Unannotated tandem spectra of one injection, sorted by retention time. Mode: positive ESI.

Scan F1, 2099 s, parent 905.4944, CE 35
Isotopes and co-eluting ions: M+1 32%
strong (>30%): 752.290 770.456 788.388
medium (5-30%): 681.269 699.306 717.446 734.337 769.849 869.511 887.414
weak (<5%): 529.244 682.222 753.369 851.175

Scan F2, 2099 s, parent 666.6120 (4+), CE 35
strong (>30%): 816.739
medium (5-30%): 657.890 702.017 725.775 754.915 755.630 810.971 1989.132
weak (<5%): 543.330 640.446 653.284 696.079 1976.837 1998.623

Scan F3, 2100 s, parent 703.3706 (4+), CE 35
strong (>30%): 865.821
medium (5-30%): 751.119 774.769 859.955 1944.897
weak (<5%): 690.324 694.806 745.079 803.735 1132.503 1950.906 1966.195 1972.196 1997.123

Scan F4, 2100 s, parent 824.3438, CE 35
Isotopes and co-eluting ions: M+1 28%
strong (>30%): 466.276 564.234 579.400 726.405
medium (5-30%): 326.149 465.114 536.256 562.291 586.430 677.222 708.532
weak (<5%): 367.279 438.318 491.182

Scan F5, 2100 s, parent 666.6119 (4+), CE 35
strong (>30%): 816.767
medium (5-30%): 653.500 657.844 701.964 725.661 755.279 810.765 1992.873
weak (<5%): 543.370 640.605 696.016 754.629 1973.375 1995.519

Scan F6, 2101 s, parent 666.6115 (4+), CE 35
strong (>30%): 816.725
medium (5-30%): 640.593 653.282 657.873 696.214 702.011 725.657 755.114 810.708 1986.413
weak (<5%): 611.925 755.789 1923.601 1951.437

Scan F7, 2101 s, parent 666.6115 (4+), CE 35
strong (>30%): 816.535
medium (5-30%): 640.606 653.287 657.757 695.814 701.882 725.552 754.960 810.702 1937.539 1949.976 1979.078 1999.483
weak (<5%): 543.306

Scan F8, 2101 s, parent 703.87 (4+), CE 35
strong (>30%): 865.836
medium (5-30%): 751.146 774.839 803.979 859.901 1950.911 1976.915 1989.667 1994.982 1999.481
weak (<5%): 641.672 1132.500 1990.362 1997.891

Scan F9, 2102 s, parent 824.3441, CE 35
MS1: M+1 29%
strong (>30%): 466.352 564.207 579.364 726.395
medium (5-30%): 438.323 465.357 536.287 562.297 586.326 677.253 708.522
weak (<5%): 326.240 449.241 491.261

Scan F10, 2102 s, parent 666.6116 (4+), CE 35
strong (>30%): 816.710
medium (5-30%): 653.410 657.861 701.984 725.693 754.714 755.471 810.829 1996.411
weak (<5%): 592.509 640.752 696.066 1993.823 1999.816

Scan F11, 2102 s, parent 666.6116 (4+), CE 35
strong (>30%): 816.532
medium (5-30%): 640.484 653.309 695.968 701.830 725.558 755.024 810.617 1924.720 1966.113 1968.470 1976.483 1977.238 1999.613

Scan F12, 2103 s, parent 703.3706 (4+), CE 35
strong (>30%): 865.866
medium (5-30%): 745.232 751.103 774.755 803.872 859.945
weak (<5%): 694.654 1908.966 1925.294 1959.999 1962.016 1986.490 1989.603 1999.785

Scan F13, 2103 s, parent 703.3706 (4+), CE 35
strong (>30%): 865.622
medium (5-30%): 690.160 750.923 774.571 859.708 1132.335 1997.735 1998.790
weak (<5%): 641.723 745.112 803.494 1942.848 1958.791 1978.400

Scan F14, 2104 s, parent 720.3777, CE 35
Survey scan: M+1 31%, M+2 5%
strong (>30%): 537.249 555.270 573.265
medium (5-30%): 424.178 442.157 460.216 519.241 532.285 684.396 702.425
weak (<5%): 362.214 433.323 545.454 666.379

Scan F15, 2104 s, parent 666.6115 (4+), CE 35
strong (>30%): 816.557
medium (5-30%): 653.435 701.840 725.520 755.062 810.576 1881.023 1943.645 1954.747 1982.513 1985.290 1988.648 1990.426 1991.953

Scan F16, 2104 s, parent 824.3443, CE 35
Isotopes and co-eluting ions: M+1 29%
strong (>30%): 466.295 564.213 579.419 726.387
medium (5-30%): 326.257 465.202 536.319 562.164 586.315 677.191 708.450
weak (<5%): 367.168 449.303 491.083

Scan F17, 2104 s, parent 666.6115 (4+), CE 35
strong (>30%): 816.895
medium (5-30%): 653.611 657.935 702.176 725.812 755.554 810.879 1977.320 1983.733 1985.660 1992.153 1999.261
weak (<5%): 640.623 754.703

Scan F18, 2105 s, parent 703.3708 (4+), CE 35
strong (>30%): 865.611
medium (5-30%): 690.123 750.984 774.659 803.735 859.734 1943.436 1960.243 1978.841 1989.139 1990.301 1996.569 1999.436
weak (<5%): 866.720

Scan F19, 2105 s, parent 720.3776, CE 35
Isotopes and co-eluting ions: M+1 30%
strong (>30%): 537.248 555.286 573.348
medium (5-30%): 424.190 442.146 460.340 519.242 532.401 684.294 702.362
weak (<5%): 362.253 433.234 545.387 666.409

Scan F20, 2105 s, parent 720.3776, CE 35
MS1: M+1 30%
strong (>30%): 537.238 555.287 573.310
medium (5-30%): 424.166 442.212 460.273 519.243 520.272 538.375 556.370 574.293 684.311 702.385 703.415

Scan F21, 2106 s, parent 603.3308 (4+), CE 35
strong (>30%): 577.216 745.631 769.314 1977.222
medium (5-30%): 594.526 693.298 702.032 708.025 739.696 763.507 798.224 1937.172 1941.267 1993.764

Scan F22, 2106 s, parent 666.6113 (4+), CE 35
strong (>30%): 816.819
medium (5-30%): 653.590 657.976 702.113 725.640 754.870 755.659 810.951 1956.931
weak (<5%): 592.751 640.706 695.957 1980.199 1993.187

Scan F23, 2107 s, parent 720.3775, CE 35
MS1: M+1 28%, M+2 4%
strong (>30%): 537.314 555.295 573.289
medium (5-30%): 424.194 433.255 442.270 460.308 519.286 532.293 684.396 702.462
weak (<5%): 362.229 385.189 545.443

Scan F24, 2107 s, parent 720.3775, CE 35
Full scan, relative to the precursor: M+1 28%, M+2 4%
strong (>30%): 537.265 555.274 573.314
medium (5-30%): 424.175 442.201 460.256 519.259 532.335 538.377 556.294 574.356 684.350 702.405 703.424

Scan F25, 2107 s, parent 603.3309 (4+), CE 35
strong (>30%): 577.217 594.598 745.647 769.294
medium (5-30%): 702.111 707.920 739.787 798.277 1918.371 1936.469 1961.922 1966.981 1983.274 1999.517

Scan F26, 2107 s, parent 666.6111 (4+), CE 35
strong (>30%): 816.884
medium (5-30%): 653.637 658.002 702.186 725.765 755.018 810.991 1940.264 1987.277
weak (<5%): 640.729 755.671 1944.951 1968.345 1998.101

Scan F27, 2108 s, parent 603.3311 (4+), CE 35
strong (>30%): 577.137 594.549 739.687 745.577 769.209
medium (5-30%): 532.528 693.179 702.015 707.854 798.055 1904.588 1945.853 1964.285 1991.148

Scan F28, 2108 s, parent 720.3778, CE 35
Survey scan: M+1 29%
strong (>30%): 537.258 555.299 573.267
medium (5-30%): 424.191 442.248 460.243 519.298 532.322 538.285 556.369 574.294 684.338 702.401 703.407

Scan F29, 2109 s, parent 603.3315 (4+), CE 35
strong (>30%): 577.194 594.619 745.597 769.293 1962.608
medium (5-30%): 708.008 739.786 798.286 1909.620 1978.314 1979.267 1981.412 1989.295 1992.345

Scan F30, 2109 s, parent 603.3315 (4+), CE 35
strong (>30%): 577.118 594.524 745.519 769.162 1966.162
medium (5-30%): 399.990 640.608 693.439 707.694 739.652 797.919 798.585 1967.863 1972.287

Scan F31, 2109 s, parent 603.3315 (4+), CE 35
strong (>30%): 577.248 594.687 745.737 769.442
medium (5-30%): 693.425 707.963 739.857 798.216 1940.317 1961.948 1970.648 1989.173 1991.050 1998.048

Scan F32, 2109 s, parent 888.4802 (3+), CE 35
strong (>30%): 827.479 1132.424 1224.246 1225.018
medium (5-30%): 640.690 732.450 755.470 816.686 1052.343 1087.942 1240.460 1947.573 1964.814 1986.983

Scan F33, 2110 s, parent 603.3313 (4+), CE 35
strong (>30%): 577.094 594.541 739.721 745.534 769.229
medium (5-30%): 640.591 693.283 702.005 707.907 798.237 1893.311 1904.919 1978.863 1982.454

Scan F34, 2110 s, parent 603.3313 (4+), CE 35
strong (>30%): 577.252 594.586 745.613 769.363 1980.529
medium (5-30%): 559.510 707.939 739.806 746.370 798.298 1946.965 1956.972 1990.815 1997.169

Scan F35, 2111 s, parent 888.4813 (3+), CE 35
strong (>30%): 755.433 827.452 1132.505 1224.258 1224.933 1240.601
medium (5-30%): 640.587 732.716 816.751 1052.442 1200.584 1976.099 1979.801 1982.224

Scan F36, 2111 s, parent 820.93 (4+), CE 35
strong (>30%): 701.921 755.461 945.502 1045.206
medium (5-30%): 725.555 754.803 774.898 777.492 807.568 939.408 1011.318 1032.674 1954.191 1972.108

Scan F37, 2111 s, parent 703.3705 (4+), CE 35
strong (>30%): 865.909
medium (5-30%): 751.125
weak (<5%): 694.716 745.303 774.749 803.663 859.641 860.265 867.431 1133.042 1954.806 1967.914 1972.070 1989.628

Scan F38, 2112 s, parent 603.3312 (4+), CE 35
strong (>30%): 577.237 594.585 745.726 769.414
medium (5-30%): 559.434 693.377 702.163 708.060 739.862 763.365 798.297 1983.780 1993.071 1998.822

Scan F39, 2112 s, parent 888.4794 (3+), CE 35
strong (>30%): 732.632 827.336 1132.109 1132.916 1224.507 1225.324
medium (5-30%): 640.699 755.289 816.636 1052.401 1200.697 1241.112 1995.193 1997.566

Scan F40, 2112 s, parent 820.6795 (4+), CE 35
strong (>30%): 754.974 945.485 1011.567 1045.258
medium (5-30%): 701.998 725.577 755.639 773.787 775.109 807.562 884.234 939.499 1032.887 1891.854

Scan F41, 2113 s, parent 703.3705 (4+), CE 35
strong (>30%): 865.933
medium (5-30%): 751.155 774.750 859.937 1991.921
weak (<5%): 641.969 690.376 694.727 745.097 803.707 961.617 1132.669 1959.103 1987.191

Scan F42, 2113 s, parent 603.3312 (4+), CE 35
strong (>30%): 577.339 745.824 769.503 1999.829
medium (5-30%): 559.543 594.521 595.181 693.272 708.105 739.966 798.258 1945.273 1985.049 1993.592

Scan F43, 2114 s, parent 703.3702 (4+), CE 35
strong (>30%): 865.886
medium (5-30%): 751.255 859.938
weak (<5%): 543.333 641.654 690.388 694.698 745.368 774.515 775.136 803.853 1948.447 1958.296 1969.323

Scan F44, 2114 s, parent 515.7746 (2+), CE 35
strong (>30%): 444.307 587.334
medium (5-30%): 569.316 898.538
weak (<5%): 440.868 449.862 474.287 506.900 557.382 684.484 699.346 785.529 787.038 880.641

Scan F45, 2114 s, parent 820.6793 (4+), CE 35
strong (>30%): 755.371 945.509
medium (5-30%): 664.407 701.974 725.722 754.523 775.021 807.482 939.498 1011.711 1032.963 1045.160 1990.486 1995.103

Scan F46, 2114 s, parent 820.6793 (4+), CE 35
strong (>30%): 754.542 755.429 939.385 945.526 1045.234
medium (5-30%): 664.232 701.924 725.664 807.414 884.127 911.797 1011.440 1032.943 1935.706

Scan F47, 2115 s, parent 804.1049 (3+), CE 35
strong (>30%): 640.407 664.437 702.137 739.792 745.810 763.529 769.447 960.403 996.179 1976.916
medium (5-30%): 641.133 707.980 736.628 1958.438

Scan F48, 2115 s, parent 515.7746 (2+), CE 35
strong (>30%): 444.306 587.365
medium (5-30%): 569.341 898.470
weak (<5%): 440.891 474.265 557.331 699.272 699.978 785.524 787.436

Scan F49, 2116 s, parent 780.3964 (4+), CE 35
strong (>30%): 968.336
medium (5-30%): 767.078 853.642 877.351 886.355 896.435 956.225 962.363
weak (<5%): 719.085 726.565 750.983 847.706 906.232 974.356

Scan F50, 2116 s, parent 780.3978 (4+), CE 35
strong (>30%): 968.517
medium (5-30%): 767.204 853.648 877.407 896.608 956.517 962.568 1989.696 1997.238
weak (<5%): 726.677 762.734 1972.053 1972.898 1993.077

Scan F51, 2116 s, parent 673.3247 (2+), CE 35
strong (>30%): 545.164 607.333 801.502
medium (5-30%): 382.078 517.183 557.696 598.529 784.498 899.506 964.594 1111.473 1114.543 1213.504 1214.416

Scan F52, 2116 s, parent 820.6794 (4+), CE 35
strong (>30%): 755.342 807.485 945.419 1989.622 1998.509
medium (5-30%): 447.266 664.274 701.971 725.579 754.661 884.106 939.234 1011.559 1032.794

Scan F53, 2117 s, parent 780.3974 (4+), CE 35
strong (>30%): 968.346
medium (5-30%): 767.149 853.597 877.381 896.454 956.395 962.363 1990.081
weak (<5%): 718.948 722.001 886.432 1968.842 1980.839 1996.023

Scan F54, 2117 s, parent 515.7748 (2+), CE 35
strong (>30%): 444.295 587.346
medium (5-30%): 569.387 898.589
weak (<5%): 440.829 449.774 474.267 557.481 699.367 787.431 880.588

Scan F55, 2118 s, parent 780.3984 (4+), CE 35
strong (>30%): 968.491
medium (5-30%): 767.150 877.382 896.682 956.474 962.416 1973.562 1980.111
weak (<5%): 719.188 762.753 847.592 853.894 1967.502 1987.701

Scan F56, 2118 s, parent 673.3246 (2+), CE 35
strong (>30%): 545.246 607.437 801.480
medium (5-30%): 382.175 401.220 517.244 556.328 557.733 598.517 802.342 964.470 1111.571 1114.496 1213.547

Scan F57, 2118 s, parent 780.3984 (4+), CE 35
strong (>30%): 962.251 968.250
medium (5-30%): 767.133 853.633 877.297 896.237 956.128 1945.461 1957.766 1958.677 1973.842 1981.613 1991.376 1996.373

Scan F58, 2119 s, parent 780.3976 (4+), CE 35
strong (>30%): 962.375 968.400
medium (5-30%): 726.676 767.257 847.633 853.657 877.332 896.362 906.352
weak (<5%): 719.035 886.432 908.390 956.467 1950.985

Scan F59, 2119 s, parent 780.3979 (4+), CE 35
strong (>30%): 962.462 968.514
medium (5-30%): 719.164 726.703 767.211 853.725 877.469 896.374 956.443 1989.538 1995.469
weak (<5%): 871.273 1913.329 1960.578

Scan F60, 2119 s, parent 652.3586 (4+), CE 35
strong (>30%): 751.034 821.142
medium (5-30%): 812.086 1942.559 1988.712
weak (<5%): 357.341 492.992 707.388 815.150 839.536 1961.540 1983.479 1990.848 1994.597

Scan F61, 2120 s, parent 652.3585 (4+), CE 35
strong (>30%): 751.145 821.182
medium (5-30%): 812.304
weak (<5%): 357.295 492.924 811.501 815.242 822.217 884.767 1937.585 1943.928 1975.944 1982.030 1992.981

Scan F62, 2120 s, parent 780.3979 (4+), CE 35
strong (>30%): 962.188 968.210
medium (5-30%): 766.954 853.463 877.159 886.323 896.185 956.288 1882.839 1914.813 1990.484 1996.388 1997.191 1999.269

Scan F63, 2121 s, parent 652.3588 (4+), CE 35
strong (>30%): 751.061 821.123
medium (5-30%): 812.098
weak (<5%): 357.316 492.856 706.438 783.715 815.083 1933.180 1969.863 1980.677 1983.243 1988.697 1996.923

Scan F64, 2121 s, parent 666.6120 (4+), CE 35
strong (>30%): 816.622
medium (5-30%): 640.612 701.968 725.620 754.659 755.402 810.774 1946.375
weak (<5%): 653.402 657.854 696.066 1984.545 1985.672 1993.370

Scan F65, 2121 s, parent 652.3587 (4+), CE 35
strong (>30%): 751.178 821.182
medium (5-30%): 811.862
weak (<5%): 357.286 493.024 706.776 783.629 812.555 815.238 822.261 884.777 1975.290 1978.579 1991.426

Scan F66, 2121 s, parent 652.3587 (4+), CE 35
strong (>30%): 750.939 820.987
medium (5-30%): 811.918 1932.568
weak (<5%): 357.353 492.820 706.671 815.062 821.790 839.426 884.817 1951.207 1964.887 1969.595

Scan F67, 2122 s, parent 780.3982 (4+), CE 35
strong (>30%): 962.242 968.204
medium (5-30%): 767.141 847.627 853.467 871.317 896.218 956.318 1941.704 1956.891 1980.154 1985.451 1990.795 1999.821

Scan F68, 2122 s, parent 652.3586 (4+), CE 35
strong (>30%): 751.045 821.129
medium (5-30%): 812.184 1921.260 1974.099 1998.939
weak (<5%): 492.867 1925.058 1943.280 1976.685 1980.171 1982.592 1990.548 1991.260

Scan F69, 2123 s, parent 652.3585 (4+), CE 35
strong (>30%): 751.176 821.187
medium (5-30%): 812.052 1907.727 1990.279
weak (<5%): 815.215 822.225 1956.530 1969.716 1975.650 1977.292 1980.506 1981.710 1985.584

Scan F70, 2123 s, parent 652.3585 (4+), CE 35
strong (>30%): 750.986 821.017
medium (5-30%): 493.000 811.882 815.147
weak (<5%): 357.354 812.645 1899.733 1934.599 1953.398 1968.247 1980.549 1983.584 1992.490

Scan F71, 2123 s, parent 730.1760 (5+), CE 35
strong (>30%): 854.602 876.410
medium (5-30%): 703.697 797.079 822.396 850.387 871.918 1833.432 1903.859 1925.291 1927.064 1956.160 1988.325 1993.382

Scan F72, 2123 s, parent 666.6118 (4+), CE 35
strong (>30%): 816.642
medium (5-30%): 640.645 653.320 657.776 701.967 725.655 754.911 810.929 1984.608
weak (<5%): 696.053 755.712 1132.401 1812.677 1987.782

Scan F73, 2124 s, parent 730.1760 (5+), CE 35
strong (>30%): 854.637 871.878 876.421
medium (5-30%): 697.823 701.262 703.823 719.829 797.148 822.325 850.179 850.930 1966.446 1980.925 1999.452

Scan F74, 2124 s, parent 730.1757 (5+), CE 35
strong (>30%): 854.505 876.317
medium (5-30%): 703.650 719.888 796.955 822.261 850.084 850.895 871.845 1931.538 1959.528 1987.004 1987.848 1991.331

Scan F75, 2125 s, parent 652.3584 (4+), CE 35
strong (>30%): 750.974 820.990
medium (5-30%): 812.001
weak (<5%): 357.309 492.841 815.049 821.895 839.544 884.728 1914.188 1918.495 1922.617 1966.646 1978.758

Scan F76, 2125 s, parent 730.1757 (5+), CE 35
strong (>30%): 854.718 876.452
medium (5-30%): 703.929 797.039 818.032 822.511 850.046 850.909 871.941 1921.930 1959.416 1979.852 1987.479 1990.227

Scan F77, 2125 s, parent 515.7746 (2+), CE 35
strong (>30%): 444.289 587.360
medium (5-30%): 445.275 569.413 588.334 898.592 899.607
weak (<5%): 450.100 474.369 506.983 557.408 570.277 599.705 787.498

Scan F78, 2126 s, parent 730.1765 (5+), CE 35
strong (>30%): 854.681 876.406
medium (5-30%): 697.761 703.716 719.885 797.251 822.538 850.164 851.013 871.879 1962.422 1976.432 1981.761 1992.568

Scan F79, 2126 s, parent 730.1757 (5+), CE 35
strong (>30%): 854.564 876.291
medium (5-30%): 697.673 703.738 719.723 797.111 817.854 822.319 846.301 850.122 871.774 877.300 1994.469 1998.603

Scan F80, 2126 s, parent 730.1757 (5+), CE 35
strong (>30%): 854.698 876.515
medium (5-30%): 797.076 822.305 850.181 871.997 1971.904
weak (<5%): 661.781 701.390 822.950 846.477 851.064 1965.985 1974.376

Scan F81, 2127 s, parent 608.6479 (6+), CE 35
strong (>30%): 589.150 654.511 680.382 683.994 697.812 701.365 736.121 797.082 854.750
medium (5-30%): 677.400 681.229 692.251 817.969 822.338

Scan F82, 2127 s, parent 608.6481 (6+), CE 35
strong (>30%): 589.058 654.607 680.207 680.934 683.973 697.740 701.225 736.003 797.007 817.865 854.510 1981.684
medium (5-30%): 692.459 822.167

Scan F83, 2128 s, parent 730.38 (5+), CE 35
strong (>30%): 854.612 871.785 876.295
medium (5-30%): 703.744 797.062 822.336 850.047 850.827 1948.205 1961.142 1977.472 1992.093 1992.924
weak (<5%): 817.995

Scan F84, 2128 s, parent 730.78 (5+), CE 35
strong (>30%): 854.743 876.480
medium (5-30%): 701.459 703.800 797.176 818.017 822.372 846.093 850.155 851.016 871.929 1957.248 1976.562 1992.052

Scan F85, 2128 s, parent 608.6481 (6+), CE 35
strong (>30%): 589.023 680.484 701.314 736.080 854.749
medium (5-30%): 654.537 658.164 683.957 697.809 797.146 817.897 1979.164 1989.873 1992.715

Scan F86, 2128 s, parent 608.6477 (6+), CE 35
strong (>30%): 589.025 658.028 680.228 683.689 697.589 701.325 736.044 796.971 854.594 1947.285 1982.466 1987.526 1993.622 1998.510

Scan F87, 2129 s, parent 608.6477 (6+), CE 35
strong (>30%): 589.195 654.699 680.473 681.169 683.994 697.850 701.337 736.121 797.190 854.799
medium (5-30%): 658.207 817.879 1978.988 1988.279

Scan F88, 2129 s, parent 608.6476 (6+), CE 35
strong (>30%): 589.088 654.602 680.352 681.167 683.923 697.654 701.410 736.118 797.059 817.921 854.622
medium (5-30%): 658.172 822.349 1991.881

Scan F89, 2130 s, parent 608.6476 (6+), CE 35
strong (>30%): 589.049 654.441 658.057 680.107 680.731 683.816 697.663 701.279 736.070 796.991 817.809 854.524 1964.341 1985.036

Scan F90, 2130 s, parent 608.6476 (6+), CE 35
strong (>30%): 589.071 680.513 681.248 684.141 701.427 736.119 797.105 854.694
medium (5-30%): 654.620 658.175 697.684 817.897 822.495 1994.373

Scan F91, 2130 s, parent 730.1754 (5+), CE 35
strong (>30%): 854.395 876.241
medium (5-30%): 697.572 701.080 703.607 797.011 822.164 846.323 849.905 850.846 855.018 871.740 1975.518 1986.265

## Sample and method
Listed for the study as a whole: food metagenome, blank sample
Mass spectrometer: LTQ-FT (Thermo Fisher Scientific)
Sample: food: Yogurt; organism: food metagenome
Project: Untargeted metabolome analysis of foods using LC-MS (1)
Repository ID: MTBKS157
